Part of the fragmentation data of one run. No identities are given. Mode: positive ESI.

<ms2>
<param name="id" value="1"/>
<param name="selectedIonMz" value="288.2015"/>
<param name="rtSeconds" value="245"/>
<mz_values>146.0614 147.0687 158.0612 159.0684 172.0757 175.0623 184.0788 186.0899 198.0921 286.1826</mz_values>
<intensity_values>14 16 18 97 25 41 30 27 29 100</intensity_values>
</ms2>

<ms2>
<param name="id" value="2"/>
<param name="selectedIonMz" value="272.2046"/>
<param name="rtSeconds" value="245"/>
<mz_values>159.0691 160.0743 172.0772 173.0849 175.0641 184.0775 185.0844 186.0900 270.1860 272.2029</mz_values>
<intensity_values>39 6 19 4 9 30 17 7 35 100</intensity_values>
</ms2>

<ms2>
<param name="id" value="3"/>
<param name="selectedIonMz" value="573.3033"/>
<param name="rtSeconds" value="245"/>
<mz_values>70.0676 280.1394 284.1549 286.1853 288.1983 298.1440 299.1445 313.3563 314.2234 316.1534</mz_values>
<intensity_values>6 5 4 11 22 100 7 5 8 5</intensity_values>
</ms2>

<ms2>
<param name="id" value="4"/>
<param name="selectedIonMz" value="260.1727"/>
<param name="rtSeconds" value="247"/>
<mz_values>146.0623 147.0705 175.0657 176.0683 186.0565 188.0729 189.0777 260.1693</mz_values>
<intensity_values>6 10 58 6 3 8 3 100</intensity_values>
</ms2>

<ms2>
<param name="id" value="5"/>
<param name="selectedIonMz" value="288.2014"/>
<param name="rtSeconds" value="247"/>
<mz_values>159.0689 162.0565 172.0748 175.0668 184.0766 186.0874 188.0726 198.0912 286.1831 288.1989</mz_values>
<intensity_values>40 9 12 15 18 11 7 9 33 100</intensity_values>
</ms2>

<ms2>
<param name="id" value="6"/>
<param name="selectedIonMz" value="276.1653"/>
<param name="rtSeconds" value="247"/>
<mz_values>146.0598 147.0701 159.0704 175.0644 176.0695 188.0708 202.0838 273.2080 274.1826 276.1625</mz_values>
<intensity_values>15 12 26 96 19 17 11 11 100 25</intensity_values>
</ms2>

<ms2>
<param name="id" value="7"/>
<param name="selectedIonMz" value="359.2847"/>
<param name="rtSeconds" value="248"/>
<mz_values>153.1280 175.0633 176.0750 202.0808 204.0976 260.1683 261.1721 262.1607</mz_values>
<intensity_values>11 21 6 4 5 100 24 6</intensity_values>
</ms2>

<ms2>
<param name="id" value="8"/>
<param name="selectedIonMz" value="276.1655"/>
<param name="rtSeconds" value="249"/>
<mz_values>146.0606 159.0696 172.0730 175.0649 176.0656 186.0923 188.0758 273.2036 274.1820 276.1643</mz_values>
<intensity_values>11 34 8 78 11 11 16 7 100 17</intensity_values>
</ms2>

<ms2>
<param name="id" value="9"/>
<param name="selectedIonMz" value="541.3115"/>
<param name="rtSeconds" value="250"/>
<mz_values>226.1273 270.1879 272.1988 282.1492 283.1479 286.1851 300.1635 451.4714</mz_values>
<intensity_values>6 5 8 100 15 24 6 4</intensity_values>
</ms2>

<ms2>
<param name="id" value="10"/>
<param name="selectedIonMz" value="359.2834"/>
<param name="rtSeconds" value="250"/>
<mz_values>175.0618 260.1650 261.1656</mz_values>
<intensity_values>11 100 17</intensity_values>
</ms2>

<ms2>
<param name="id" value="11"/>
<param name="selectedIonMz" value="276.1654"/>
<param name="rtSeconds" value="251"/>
<mz_values>146.0597 147.0696 159.0668 172.0770 175.0636 176.0693 188.0704 273.2085 274.1832 276.1642</mz_values>
<intensity_values>8 11 15 8 75 8 15 8 100 14</intensity_values>
</ms2>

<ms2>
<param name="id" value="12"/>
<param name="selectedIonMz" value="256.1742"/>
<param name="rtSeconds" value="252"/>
<mz_values>146.0581 147.0693 159.0678 172.0793 175.0651 184.0759 185.0846 186.0580 188.0704 256.1707</mz_values>
<intensity_values>26 20 57 14 83 52 48 100 23 78</intensity_values>
</ms2>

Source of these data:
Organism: Pseudomonas aeruginosa
MS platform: microTOF LC
Study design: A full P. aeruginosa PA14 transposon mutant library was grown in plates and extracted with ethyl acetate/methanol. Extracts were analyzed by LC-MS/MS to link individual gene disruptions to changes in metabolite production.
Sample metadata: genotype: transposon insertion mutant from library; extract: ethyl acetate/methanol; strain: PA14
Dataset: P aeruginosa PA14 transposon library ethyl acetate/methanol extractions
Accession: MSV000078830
